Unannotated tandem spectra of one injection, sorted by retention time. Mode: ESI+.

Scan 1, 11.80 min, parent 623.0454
(540.010, 10000)|(216.921, 6349)|(158.963, 5914)
(226.952, 5596)|(200.949, 3163)|(90.976, 3079)
(558.017, 2424)|(455.991, 2412)|(477.990, 2338)
(237.105, 2244)|(413.977, 1999)|(353.958, 1947)
(393.970, 1936)|(415.977, 1926)|(331.952, 1640)
(177.087, 1608)|(267.118, 1556)|(541.004, 1471)
(223.098, 1227)|(269.935, 1164)|(197.078, 1089)
(123.038, 1068)|(457.985, 1047)|(137.058, 1005)
(277.138, 910)|(619.438, 910)|(475.999, 899)
(235.132, 794)|(132.984, 730)|(205.085, 730)
(267.942, 730)|(284.906, 709)|(620.435, 709)
(227.984, 699)|(193.087, 688)|(194.087, 677)

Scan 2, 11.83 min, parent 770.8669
(226.951, 10000)|(430.908, 3018)|(362.924, 2739)
(123.040, 1074)|(294.936, 968)|(237.110, 847)
(216.923, 825)|(158.970, 718)|(407.195, 718)
(200.956, 711)|(223.091, 666)|(197.074, 635)
(309.129, 613)|(711.647, 613)|(768.378, 598)
(768.744, 590)|(179.066, 575)|(248.151, 537)
(367.201, 522)|(368.883, 522)|(201.955, 492)
(159.036, 477)|(238.985, 477)|(767.515, 461)
(265.104, 446)|(439.189, 446)

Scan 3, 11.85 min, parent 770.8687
(226.949, 10000)|(362.924, 2859)|(430.912, 1643)
(498.894, 898)|(216.921, 865)|(158.963, 858)
(237.109, 825)|(90.974, 753)|(294.938, 739)
(193.090, 699)|(268.962, 667)|(298.971, 620)
(218.921, 601)|(249.117, 574)|(711.588, 522)
(179.065, 515)|(363.925, 515)|(103.013, 489)
(137.057, 489)|(279.136, 489)|(132.991, 469)
(221.116, 462)|(582.205, 462)|(313.167, 442)
(377.148, 436)|(393.225, 416)|(472.890, 416)
(767.742, 409)|(423.202, 403)|(387.307, 396)
(429.847, 396)|(227.954, 389)|(442.995, 389)
(224.100, 383)|(767.401, 376)

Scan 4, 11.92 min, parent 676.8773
(200.951, 10000)|(336.924, 4143)|(226.952, 2401)
(158.963, 1272)|(123.041, 1046)|(237.109, 938)
(181.081, 870)|(197.079, 870)|(83.059, 795)
(673.573, 795)|(132.985, 787)|(211.101, 753)
(90.975, 703)|(375.179, 695)|(165.083, 670)
(251.128, 670)|(295.019, 661)|(304.163, 602)
(615.480, 602)|(216.919, 569)|(381.192, 552)
(205.040, 527)|(272.969, 527)|(305.175, 527)
(365.157, 502)|(206.120, 494)|(404.915, 494)
(529.418, 494)|(673.455, 485)|(218.912, 477)
(309.123, 477)

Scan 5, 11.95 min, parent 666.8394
(226.951, 10000)|(200.951, 1958)|(665.316, 1620)
(352.898, 1215)|(253.107, 1187)|(123.041, 1102)
(663.352, 1064)|(251.086, 913)|(227.952, 847)
(394.883, 829)|(539.276, 781)|(311.147, 763)
(207.098, 715)|(294.936, 687)|(353.158, 687)
(439.239, 687)|(423.208, 668)|(195.101, 659)
(365.198, 659)|(158.962, 631)|(223.094, 621)
(430.919, 612)|(137.057, 603)|(608.391, 593)
(193.085, 574)|(361.048, 574)|(396.876, 574)
(268.953, 565)|(321.171, 565)|(362.921, 565)
(367.174, 565)|(309.124, 555)|(345.133, 555)
(293.172, 546)

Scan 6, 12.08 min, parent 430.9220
(90.976, 10000)|(158.962, 4910)|(226.950, 1570)
(159.966, 395)|(91.980, 328)|(162.999, 328)
(161.016, 309)|(123.043, 289)|(223.093, 289)
(429.310, 281)|(333.162, 254)|(235.129, 234)
(83.057, 230)

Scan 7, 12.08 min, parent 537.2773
(200.951, 10000)|(295.149, 1276)|(158.962, 1261)
(237.106, 913)|(193.086, 815)|(123.041, 800)
(209.077, 740)|(279.118, 740)|(64.977, 709)
(165.051, 702)|(336.926, 657)|(191.067, 641)
(205.086, 641)|(277.141, 626)|(197.080, 589)
(163.070, 574)|(245.079, 566)|(311.289, 566)
(177.087, 558)|(267.119, 513)|(251.128, 506)
(409.215, 506)|(90.975, 490)|(263.158, 490)
(235.132, 468)|(256.266, 453)|(124.042, 438)
(165.090, 438)|(223.092, 438)|(318.786, 438)
(226.947, 430)|(349.156, 430)

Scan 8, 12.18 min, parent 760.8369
(226.951, 10000)|(216.921, 3838)|(352.897, 3601)
(158.962, 1919)|(420.883, 1658)|(123.041, 1486)
(422.888, 922)|(137.056, 881)|(90.975, 808)
(179.069, 784)|(200.952, 751)|(298.972, 751)
(218.916, 702)|(338.161, 637)|(697.633, 629)
(201.051, 596)|(279.153, 588)|(467.228, 547)
(395.217, 539)|(744.813, 539)|(124.087, 531)
(353.916, 531)|(488.875, 531)|(323.148, 514)
(336.923, 514)|(362.932, 506)|(311.149, 490)
(423.036, 490)|(228.953, 482)|(251.130, 473)
(205.043, 465)|(309.167, 465)

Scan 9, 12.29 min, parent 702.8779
(226.950, 10000)|(362.927, 1371)|(158.961, 1046)
(90.977, 925)|(294.940, 718)|(430.910, 547)
(200.951, 476)|(293.137, 415)|(305.133, 393)
(341.158, 370)|(309.191, 355)|(237.108, 344)
(699.634, 332)|(700.638, 329)|(255.121, 310)
(336.919, 306)|(699.577, 291)|(280.164, 283)
(132.987, 279)|(223.092, 272)|(227.955, 264)
(195.097, 253)|(339.136, 238)|(123.039, 230)
(699.474, 219)

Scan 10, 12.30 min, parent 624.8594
(622.027, 10000)|(623.028, 1514)|(540.003, 1171)
(226.951, 1007)|(158.962, 636)|(200.951, 583)
(216.921, 491)|(477.984, 468)|(541.005, 333)
(209.078, 276)|(123.040, 255)|(393.970, 253)
(455.983, 253)|(223.094, 242)|(558.012, 234)
(331.951, 225)|(237.109, 208)|(253.103, 206)
(279.153, 188)|(80.945, 177)|(267.122, 171)
(336.926, 169)|(137.055, 168)|(495.994, 154)
(197.080, 152)|(205.082, 147)|(195.096, 143)
(251.125, 143)|(339.142, 131)|(311.134, 129)
(218.921, 126)|(394.887, 126)|(191.069, 122)
(351.177, 120)|(292.919, 114)|(621.426, 114)

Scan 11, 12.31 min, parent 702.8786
(226.950, 10000)|(362.926, 2151)|(158.963, 1554)
(294.938, 928)|(90.975, 689)|(699.616, 630)
(200.950, 533)|(251.125, 517)|(323.144, 479)
(430.917, 386)|(227.954, 374)|(179.070, 365)
(123.040, 340)|(194.089, 332)|(237.112, 323)
(700.618, 319)|(228.959, 286)|(269.127, 273)
(641.559, 273)|(307.184, 260)|(291.927, 252)
(351.212, 244)|(309.169, 239)

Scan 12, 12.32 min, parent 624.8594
(622.029, 10000)|(623.032, 1913)|(226.950, 1317)
(540.008, 1237)|(216.920, 699)|(158.962, 487)
(237.109, 438)|(558.021, 419)|(90.976, 382)
(123.042, 366)|(200.953, 319)|(415.967, 307)
(393.966, 217)|(455.991, 196)|(623.301, 196)
(336.922, 191)|(413.977, 191)|(541.016, 188)
(181.084, 182)|(218.916, 168)|(477.992, 168)
(209.078, 156)|(177.087, 151)|(221.113, 145)
(287.944, 138)|(353.952, 135)|(475.996, 130)
(179.102, 121)|(193.079, 121)|(457.990, 121)
(211.092, 119)|(254.107, 117)|(419.206, 114)
(162.971, 112)|(295.107, 112)|(339.143, 112)

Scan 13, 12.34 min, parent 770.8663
(226.951, 10000)|(362.928, 4487)|(430.910, 3066)
(200.949, 1537)|(294.941, 1437)|(158.963, 1195)
(216.923, 1024)|(123.042, 932)|(228.956, 697)
(498.908, 697)|(209.082, 668)|(237.112, 662)
(160.969, 619)|(311.145, 555)|(253.101, 540)
(768.742, 533)|(707.381, 526)|(768.623, 526)
(251.120, 505)|(767.648, 455)|(218.932, 448)
(431.918, 448)|(566.889, 448)|(197.081, 427)
(278.152, 420)|(586.534, 413)|(195.095, 405)
(341.160, 405)

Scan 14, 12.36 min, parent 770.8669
(226.950, 10000)|(362.925, 4956)|(430.910, 4216)
(294.937, 1958)|(158.963, 1787)|(227.955, 1381)
(123.039, 1137)|(336.926, 1031)|(237.113, 991)
(164.075, 869)|(251.120, 764)|(767.655, 739)
(311.147, 731)|(225.107, 674)|(200.949, 569)
(271.114, 569)|(295.149, 569)|(767.736, 569)
(253.101, 561)|(425.210, 561)|(222.120, 552)
(257.074, 536)|(267.117, 536)|(310.925, 528)
(463.222, 520)|(467.253, 520)|(209.077, 512)
(211.086, 512)|(504.893, 512)|(205.044, 504)
(331.046, 504)|(365.159, 471)

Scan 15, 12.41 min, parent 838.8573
(226.951, 10000)|(430.912, 9146)|(362.926, 7251)
(294.934, 1556)|(498.899, 1488)|(566.894, 1222)
(336.925, 1106)|(431.919, 908)|(363.931, 737)
(634.873, 731)|(781.732, 731)|(437.871, 662)
(200.946, 641)|(421.211, 546)|(251.123, 533)
(425.211, 533)|(404.917, 526)|(439.189, 505)
(90.977, 491)|(158.964, 485)|(501.075, 471)
(283.083, 464)|(123.042, 457)|(267.129, 437)
(514.892, 423)|(369.889, 416)|(205.042, 410)
(497.008, 403)|(352.901, 396)|(357.155, 396)
(301.897, 389)|(405.250, 389)|(422.298, 389)

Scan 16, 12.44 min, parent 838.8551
(226.950, 10000)|(430.914, 4841)|(362.925, 4695)
(498.897, 1698)|(158.962, 1556)|(566.885, 875)
(103.012, 759)|(294.938, 714)|(431.917, 682)
(177.086, 637)|(231.058, 605)|(203.027, 521)
(504.858, 521)|(216.920, 508)|(251.122, 469)
(137.059, 457)|(404.911, 457)|(165.086, 444)
(352.904, 444)|(368.877, 444)|(307.148, 437)
(325.121, 437)|(175.034, 412)|(447.902, 412)
(326.892, 379)|(336.922, 367)|(394.888, 367)

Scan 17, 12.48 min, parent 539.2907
(200.951, 10000)|(311.294, 2198)|(123.039, 1375)
(237.111, 1193)|(537.260, 1144)|(293.134, 1089)
(90.977, 1068)|(158.963, 1005)|(197.073, 942)
(64.974, 865)|(137.056, 684)|(195.095, 684)
(193.082, 670)|(235.124, 642)|(391.165, 621)
(349.161, 607)|(132.985, 565)|(221.075, 523)
(293.169, 482)|(367.162, 461)|(179.066, 453)
(434.302, 453)|(205.082, 440)|(93.032, 433)
(221.113, 426)|(256.257, 426)|(335.147, 426)
(167.075, 398)

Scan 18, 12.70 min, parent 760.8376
(226.951, 10000)|(420.883, 2100)|(216.922, 1871)
(352.893, 1422)|(200.950, 1194)|(362.924, 1115)
(422.882, 1071)|(158.964, 1047)|(195.095, 1003)
(430.917, 776)|(336.924, 770)|(354.892, 739)
(237.107, 702)|(198.954, 665)|(277.138, 652)
(253.105, 603)|(179.065, 591)|(181.083, 579)
(251.123, 566)|(137.057, 542)|(218.922, 505)
(558.862, 499)|(757.677, 493)|(295.143, 450)
(241.081, 431)|(225.080, 425)|(227.952, 406)
(284.910, 406)|(387.366, 394)|(337.155, 388)
(231.063, 382)|(286.906, 382)|(151.108, 376)
(179.179, 376)|(758.669, 351)

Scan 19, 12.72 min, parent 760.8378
(226.950, 10000)|(352.895, 2715)|(216.918, 2515)
(354.895, 2184)|(362.924, 1808)|(420.888, 1771)
(336.926, 1440)|(757.669, 1367)|(227.956, 1257)
(294.935, 1183)|(195.100, 1101)|(430.903, 1027)
(488.873, 1000)|(200.947, 981)|(218.919, 899)
(351.173, 844)|(556.858, 762)|(158.965, 734)
(253.105, 734)|(197.078, 715)|(211.092, 688)
(83.060, 679)|(423.162, 670)|(757.399, 670)
(277.135, 660)|(123.040, 651)|(137.054, 642)
(757.612, 569)|(237.109, 560)|(355.001, 551)
(365.191, 541)|(628.291, 541)

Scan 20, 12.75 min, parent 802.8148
(226.950, 10000)|(200.950, 2361)|(362.930, 2207)
(123.040, 2198)|(158.960, 1514)|(336.925, 1095)
(798.733, 1052)|(253.104, 950)|(294.942, 787)
(367.173, 710)|(462.872, 659)|(307.155, 650)
(243.941, 641)|(566.888, 624)|(307.187, 616)
(319.149, 616)|(367.204, 616)|(431.909, 599)
(221.083, 582)|(799.717, 582)|(90.974, 565)
(800.672, 556)|(205.117, 539)|(799.412, 539)
(441.258, 530)|(394.881, 513)|(181.080, 505)
(540.900, 496)|(137.054, 488)

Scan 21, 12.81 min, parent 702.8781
(226.951, 10000)|(430.915, 1777)|(158.964, 1235)
(362.924, 1115)|(90.975, 817)|(294.939, 802)
(200.949, 587)|(237.110, 542)|(311.155, 388)
(699.650, 380)|(700.629, 369)|(137.057, 361)
(179.067, 279)|(209.083, 275)|(123.040, 271)
(209.114, 264)|(223.091, 260)|(227.958, 252)
(296.999, 245)|(431.917, 241)|(219.134, 233)
(578.275, 230)|(124.046, 222)|(339.049, 222)
(191.036, 215)|(217.078, 215)|(364.929, 215)

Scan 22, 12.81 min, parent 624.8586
(622.029, 10000)|(623.033, 1874)|(226.951, 1560)
(216.922, 1033)|(540.007, 891)|(200.953, 864)
(158.962, 585)|(90.975, 524)|(237.108, 424)
(477.988, 409)|(558.014, 333)|(307.151, 310)
(195.100, 249)|(218.917, 235)|(137.055, 229)
(476.006, 224)|(209.078, 208)|(267.117, 208)
(455.991, 193)|(351.178, 178)|(411.170, 172)
(621.944, 172)|(123.041, 170)|(362.929, 164)
(540.992, 164)|(623.335, 157)|(181.081, 155)
(217.121, 155)|(420.881, 155)|(265.136, 145)
(287.142, 140)|(365.197, 136)|(193.081, 134)
(331.946, 134)|(193.116, 132)|(413.983, 128)

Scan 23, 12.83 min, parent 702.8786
(226.951, 10000)|(362.924, 1448)|(158.963, 1205)
(90.976, 986)|(294.939, 803)|(430.911, 762)
(227.952, 528)|(200.954, 315)|(700.626, 312)
(311.145, 292)|(216.920, 277)|(462.886, 274)
(175.031, 260)|(295.148, 248)|(223.091, 219)
(380.175, 216)|(123.042, 207)|(447.906, 207)
(699.630, 207)|(122.066, 204)|(242.938, 198)
(267.122, 195)|(498.909, 193)|(337.163, 184)
(162.998, 181)|(633.446, 181)|(181.084, 172)
(279.125, 169)|(272.125, 166)|(325.168, 166)
(616.637, 166)|(649.108, 166)

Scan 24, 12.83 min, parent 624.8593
(622.030, 10000)|(623.033, 1571)|(540.008, 1510)
(226.949, 1265)|(200.950, 1046)|(216.922, 849)
(158.963, 752)|(558.016, 671)|(477.990, 480)
(90.975, 476)|(123.040, 446)|(237.110, 408)
(393.974, 325)|(197.080, 295)|(218.917, 251)
(165.053, 239)|(221.120, 225)|(321.131, 223)
(366.192, 211)|(455.990, 209)|(325.127, 204)
(323.141, 190)|(621.397, 186)|(363.186, 176)
(621.958, 176)|(219.098, 174)|(286.978, 162)
(279.137, 160)|(290.925, 160)|(64.977, 155)
(291.940, 155)|(331.953, 155)|(164.080, 151)
(407.192, 151)|(209.079, 148)|(277.141, 148)

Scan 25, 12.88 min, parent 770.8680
(226.951, 10000)|(362.925, 4126)|(430.918, 2235)
(158.964, 1433)|(294.942, 1421)|(123.041, 780)
(237.110, 669)|(227.954, 630)|(200.949, 609)
(498.910, 570)|(216.918, 559)|(267.115, 509)
(195.101, 503)|(209.076, 476)|(363.182, 476)
(265.104, 453)|(566.884, 453)|(223.064, 443)
(378.915, 437)|(230.984, 420)|(391.214, 404)
(313.156, 376)|(767.698, 376)|(132.984, 370)
(395.200, 370)|(90.977, 365)|(767.446, 354)
(137.056, 349)|(298.973, 343)|(237.144, 338)
(238.112, 338)|(396.073, 338)|(308.981, 321)
(353.144, 321)|(391.251, 315)

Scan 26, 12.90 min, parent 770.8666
(226.951, 10000)|(362.924, 5229)|(430.911, 3374)
(158.962, 1711)|(768.706, 1022)|(237.108, 897)
(216.921, 886)|(200.954, 743)|(271.113, 701)
(195.097, 684)|(363.928, 654)|(163.074, 630)
(294.944, 570)|(181.079, 558)|(209.075, 547)
(767.708, 547)|(228.958, 493)|(283.111, 493)
(336.924, 457)|(193.083, 446)|(327.146, 428)
(132.148, 422)|(439.230, 416)|(295.148, 410)
(424.234, 410)|(333.159, 398)|(306.143, 386)
(90.977, 380)|(515.077, 374)|(457.296, 363)
(768.652, 363)|(251.085, 356)|(431.919, 356)
(296.988, 345)|(223.092, 339)|(498.897, 339)

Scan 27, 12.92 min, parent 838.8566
(226.950, 10000)|(430.914, 8696)|(362.927, 5669)
(566.889, 2474)|(294.939, 1793)|(498.899, 1719)
(158.963, 1327)|(200.956, 852)|(197.076, 701)
(205.087, 674)|(404.915, 674)|(267.121, 660)
(221.122, 612)|(336.928, 612)|(237.108, 605)
(634.883, 591)|(540.888, 584)|(281.138, 564)
(243.024, 509)|(121.064, 502)|(258.916, 467)
(246.149, 447)|(279.159, 447)|(781.737, 447)
(227.951, 440)|(211.094, 426)|(295.158, 412)
(413.202, 412)|(271.113, 399)|(293.130, 399)
(562.839, 399)|(367.178, 392)|(433.209, 392)

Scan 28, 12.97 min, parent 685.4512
(226.949, 10000)|(158.963, 4213)|(683.629, 4007)
(90.976, 3631)|(123.039, 3146)|(216.924, 2884)
(200.949, 2022)|(237.108, 2022)|(137.056, 2003)
(251.121, 2003)|(381.182, 1890)|(267.120, 1836)
(253.108, 1761)|(243.939, 1704)|(190.922, 1610)
(352.894, 1610)|(205.043, 1517)|(165.051, 1404)
(209.074, 1385)|(239.090, 1385)|(367.186, 1385)
(249.104, 1292)|(287.102, 1292)|(449.327, 1292)
(269.132, 1273)|(309.126, 1254)|(683.571, 1236)
(295.150, 1217)|(181.063, 1179)|(683.339, 1124)
(119.086, 1105)|(191.072, 1105)|(179.108, 1086)
(253.141, 1067)|(353.195, 1067)

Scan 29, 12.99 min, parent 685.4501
(226.949, 10000)|(216.922, 5773)|(683.633, 4899)
(158.962, 3752)|(200.951, 3752)|(253.106, 2861)
(218.920, 2784)|(123.039, 2036)|(90.978, 1860)
(683.347, 1606)|(128.955, 1590)|(269.134, 1559)
(345.164, 1447)|(237.105, 1256)|(420.884, 1225)
(221.079, 1176)|(254.102, 1176)|(309.171, 1129)
(385.177, 1129)|(401.181, 1129)|(225.104, 1113)
(337.174, 1113)|(307.157, 1066)|(163.074, 1049)
(181.111, 1049)|(404.194, 1034)|(159.967, 970)
(311.149, 970)|(381.192, 954)

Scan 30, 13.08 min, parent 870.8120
(226.950, 10000)|(362.926, 5244)|(430.913, 4341)
(200.951, 2306)|(336.928, 2224)|(404.913, 1672)
(394.889, 1619)|(378.919, 1085)|(396.879, 1058)
(530.865, 1003)|(498.899, 977)|(158.964, 904)
(462.883, 877)|(624.848, 859)|(90.977, 696)
(532.849, 687)|(271.124, 660)|(459.223, 642)
(498.933, 633)|(702.868, 615)|(477.360, 606)
(132.986, 588)|(311.145, 561)|(472.918, 551)
(220.106, 533)|(395.891, 533)|(582.875, 533)
(867.796, 533)|(294.937, 524)|(363.926, 524)
(868.475, 524)

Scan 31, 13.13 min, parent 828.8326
(226.950, 10000)|(420.886, 2847)|(362.922, 1973)
(158.964, 1893)|(352.896, 1844)|(200.950, 1777)
(430.917, 1509)|(90.975, 1173)|(336.926, 1008)
(556.860, 880)|(294.933, 770)|(218.922, 709)
(488.867, 648)|(354.894, 525)|(422.882, 525)
(421.900, 501)|(216.922, 458)|(744.843, 452)
(227.951, 434)|(540.891, 434)|(165.115, 421)
(692.871, 391)|(367.167, 385)|(103.012, 379)
(446.897, 379)|(490.890, 379)|(472.908, 367)
(353.910, 360)|(608.885, 348)

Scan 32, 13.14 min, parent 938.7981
(226.950, 10000)|(430.914, 4080)|(362.927, 2396)
(530.862, 2267)|(158.963, 2202)|(336.926, 1877)
(634.876, 1425)|(498.900, 1370)|(566.886, 1184)
(702.854, 1008)|(472.910, 971)|(598.860, 962)
(540.885, 897)|(294.938, 870)|(394.883, 870)
(396.879, 851)|(770.862, 842)|(352.902, 795)
(83.060, 768)|(532.864, 731)|(464.857, 583)
(200.949, 573)|(462.955, 555)|(608.880, 555)
(556.865, 536)

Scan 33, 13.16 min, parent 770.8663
(226.950, 10000)|(362.924, 3164)|(430.915, 1968)
(158.962, 1648)|(294.938, 1213)|(227.952, 653)
(200.950, 593)|(498.899, 381)|(90.976, 338)
(363.920, 206)|(228.957, 185)|(431.914, 174)
(566.882, 174)|(504.863, 160)|(336.927, 157)
(310.923, 153)|(120.988, 151)|(295.943, 143)
(634.878, 130)|(359.887, 121)|(179.071, 119)
(295.119, 108)|(454.850, 108)|(498.825, 108)

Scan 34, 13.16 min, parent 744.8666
(200.952, 10000)|(336.926, 6060)|(404.911, 2927)
(226.951, 2512)|(83.059, 1385)|(472.899, 1143)
(362.923, 752)|(158.964, 630)|(337.939, 601)
(378.923, 479)|(446.899, 462)|(405.924, 357)
(540.883, 353)|(149.057, 345)|(268.939, 340)
(216.924, 319)|(514.888, 286)|(90.975, 281)
(447.903, 273)|(209.076, 269)|(430.920, 252)
(582.876, 252)

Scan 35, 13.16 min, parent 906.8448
(226.951, 10000)|(430.914, 9741)|(362.926, 7549)
(498.899, 4419)|(566.886, 3022)|(158.963, 1616)
(634.874, 1211)|(363.927, 1026)|(431.919, 763)
(702.852, 608)|(294.937, 517)|(336.931, 487)
(90.975, 483)|(567.902, 431)|(499.900, 401)
(200.952, 384)|(123.041, 297)|(432.907, 284)
(227.956, 276)|(446.910, 267)|(244.955, 259)
(430.835, 250)

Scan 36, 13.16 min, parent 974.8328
(430.912, 10000)|(226.949, 6382)|(566.887, 5908)
(498.901, 3801)|(362.926, 3596)|(702.867, 2449)
(634.876, 1376)|(770.849, 1076)|(158.962, 878)
(227.955, 640)|(200.952, 635)|(608.887, 543)
(640.842, 516)|(294.942, 498)|(635.891, 459)
(336.925, 397)|(228.953, 353)|(567.915, 344)
(708.819, 327)|(718.839, 300)|(677.868, 260)
(175.040, 251)|(634.822, 251)

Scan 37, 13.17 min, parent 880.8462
(336.928, 10000)|(226.950, 7837)|(472.902, 7812)
(404.912, 6494)|(540.888, 4700)|(200.951, 4551)
(608.876, 3279)|(362.929, 1875)|(158.963, 1194)
(430.914, 1020)|(718.851, 1020)|(268.937, 837)
(90.974, 750)|(744.900, 741)|(473.905, 698)
(337.924, 671)|(294.937, 645)|(209.073, 584)
(446.905, 567)|(498.910, 567)|(676.861, 567)

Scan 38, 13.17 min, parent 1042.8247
(430.913, 10000)|(226.951, 7622)|(566.890, 7344)
(498.905, 5947)|(634.874, 5688)|(362.925, 4766)
(702.864, 4241)|(770.848, 3855)|(158.963, 1366)
(838.845, 1283)|(640.833, 938)|(906.819, 903)
(472.900, 779)|(499.899, 779)|(336.929, 759)
(90.978, 710)|(200.953, 690)|(635.887, 662)
(703.879, 600)|(431.918, 476)|(504.858, 441)
(558.849, 428)|(420.887, 400)|(694.843, 400)

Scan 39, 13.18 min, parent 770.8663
(226.951, 10000)|(362.927, 3203)|(430.912, 2078)
(158.962, 1429)|(294.936, 894)|(498.901, 445)
(363.929, 422)|(90.975, 394)|(227.953, 306)
(200.952, 294)|(336.923, 178)|(364.926, 174)
(237.108, 148)|(432.918, 128)|(566.888, 125)
(228.957, 116)|(702.867, 109)|(431.921, 103)
(634.878, 100)

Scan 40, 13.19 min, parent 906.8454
(430.913, 10000)|(226.950, 9204)|(362.924, 7124)
(498.900, 2788)|(566.890, 1829)|(158.962, 1588)
(294.938, 1145)|(634.877, 1097)|(431.912, 1042)
(90.976, 605)|(200.949, 481)|(702.868, 385)
(363.929, 347)|(499.917, 340)|(336.925, 334)
(567.899, 334)|(572.843, 330)|(432.922, 254)
(838.845, 251)|(770.830, 230)|(472.904, 220)
(703.874, 210)|(394.885, 199)|(582.869, 196)

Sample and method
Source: Homo sapiens
Mass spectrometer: maXis
Preparation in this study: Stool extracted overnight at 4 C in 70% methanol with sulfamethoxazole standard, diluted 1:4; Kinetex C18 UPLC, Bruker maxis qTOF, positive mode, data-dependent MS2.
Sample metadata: clinical group: healthy; material: feces
Title: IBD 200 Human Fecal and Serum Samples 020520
